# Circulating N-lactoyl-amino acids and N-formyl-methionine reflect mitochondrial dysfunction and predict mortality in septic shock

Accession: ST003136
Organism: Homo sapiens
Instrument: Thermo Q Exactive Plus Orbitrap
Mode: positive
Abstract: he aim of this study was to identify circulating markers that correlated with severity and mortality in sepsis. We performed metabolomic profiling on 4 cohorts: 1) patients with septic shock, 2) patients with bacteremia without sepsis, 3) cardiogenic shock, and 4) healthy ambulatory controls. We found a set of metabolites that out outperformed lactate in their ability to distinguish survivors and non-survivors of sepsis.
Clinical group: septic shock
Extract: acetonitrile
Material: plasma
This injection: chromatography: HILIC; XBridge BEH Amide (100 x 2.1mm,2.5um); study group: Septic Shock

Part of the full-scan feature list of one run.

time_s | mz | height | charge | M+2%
109 | 256.263 | 5.0e4 | - | -
110 | 500.304 | 1.3e6 | - | -
110 | 144.102 | 1.2e6 | 1 | -
110 | 398.326 | 9.9e5 | 1 | -
110 | 482.293 | 9.4e5 | - | -
110 | 518.335 | 5.4e5 | - | -
110 | 478.293 | 3.8e5 | 1 | -
110 | 218.092 | 3.4e5 | 1 | -
110 | 673.527 | 3.4e5 | - | -
110 | 904.590 | 2.6e5 | 1 | -
110 | 414.321 | 2.5e5 | - | -
110 | 647.512 | 2.1e5 | 1 | -
110 | 428.279 | 2.1e5 | - | -
110 | 182.069 | 1.6e5 | - | -
110 | 169.097 | 1.5e5 | - | -
110 | 358.277 | 1.1e5 | - | -
110 | 422.326 | 9.5e4 | - | -
110 | 386.326 | 8.6e4 | - | -
110 | 127.112 | 7.8e4 | - | -
110 | 466.291 | 6.7e4 | - | -
110 | 415.196 | 6.7e4 | - | -
110 | 135.117 | 5.6e4 | - | -
110 | 171.138 | 5.2e4 | - | -
110 | 397.314 | 5.1e4 | - | -
110 | 588.289 | 5.1e4 | - | -
111 | 86.060 | 5.5e5 | - | -
111 | 468.308 | 4.3e5 | 1 | -
111 | 454.292 | 3.7e5 | 1 | -
111 | 522.286 | 3.1e5 | 1 | -
111 | 149.071 | 1.9e5 | - | -
111 | 185.103 | 1.3e5 | - | -
111 | 192.160 | 9.8e4 | - | -
111 | 183.113 | 8.3e4 | - | -
111 | 880.590 | 6.7e4 | - | -
111 | 166.032 | 5.7e4 | - | -
113 | 382.370 | 1.1e6 | 1 | -
113 | 213.098 | 7.6e5 | 1 | -
113 | 138.091 | 6.6e4 | - | -
113 | 70.029 | 5.4e4 | - | -
114 | 126.012 | 6.1e5 | - | -
114 | 330.246 | 3.4e5 | - | -
114 | 246.068 | 3.1e5 | - | -
114 | 605.237 | 2.6e5 | - | -
114 | 349.139 | 2.4e5 | - | -
114 | 303.123 | 1.4e5 | - | -
114 | 227.060 | 1.2e5 | - | -
114 | 877.804 | 1.1e5 | - | -
114 | 389.268 | 1.0e5 | - | -
114 | 207.048 | 9.5e4 | - | -
114 | 198.033 | 9.5e4 | - | -
114 | 271.242 | 8.6e4 | - | -
114 | 619.481 | 8.0e4 | - | -
114 | 155.081 | 7.0e4 | - | -
114 | 207.067 | 6.9e4 | - | -
114 | 145.076 | 6.5e4 | - | -
114 | 181.097 | 6.0e4 | - | -
115 | 267.052 | 3.1e5 | - | -
115 | 139.087 | 2.0e5 | - | -
115 | 115.050 | 9.4e4 | - | -
115 | 208.057 | 8.1e4 | - | -
115 | 168.065 | 6.7e4 | - | -
115 | 538.260 | 5.5e4 | - | -
116 | 259.190 | 1.5e5 | - | -
116 | 287.139 | 1.1e5 | - | -
116 | 132.068 | 1.0e5 | - | -
116 | 235.080 | 5.7e4 | - | -
116 | 283.026 | 4.7e4 | - | -
116 | 642.311 | 4.6e4 | - | -
116 | 72.044 | 4.4e4 | - | -
118 | 300.200 | 3.1e5 | 1 | -
118 | 178.090 | 2.4e5 | - | -
118 | 158.060 | 1.7e5 | - | -
118 | 132.044 | 1.2e5 | - | -
118 | 89.071 | 1.1e5 | - | -
118 | 190.090 | 1.1e5 | - | -
118 | 184.170 | 9.7e4 | - | -
118 | 224.061 | 8.1e4 | - | -
118 | 155.093 | 7.9e4 | - | -
118 | 197.154 | 6.8e4 | - | -
118 | 639.292 | 6.0e4 | - | -
118 | 98.071 | 5.3e4 | - | -
118 | 263.025 | 5.0e4 | - | -
118 | 262.069 | 4.9e4 | - | -
118 | 146.980 | 4.5e4 | - | -
118 | 285.188 | 4.4e4 | - | -
119 | 195.123 | 8.9e5 | 1 | -
119 | 223.054 | 6.1e5 | 1 | -
119 | 142.086 | 5.9e5 | 1 | -
119 | 239.149 | 4.6e5 | 1 | -
119 | 344.228 | 2.6e5 | - | -
119 | 256.175 | 2.2e5 | - | -
119 | 303.218 | 2.0e5 | - | -
119 | 119.090 | 1.9e5 | - | -
119 | 876.800 | 1.8e5 | - | -
119 | 283.122 | 1.7e5 | - | -
119 | 283.175 | 1.2e5 | - | -
119 | 382.280 | 9.8e4 | - | -
119 | 144.982 | 9.4e4 | - | -
119 | 161.018 | 9.1e4 | - | -
119 | 270.127 | 8.6e4 | - | -
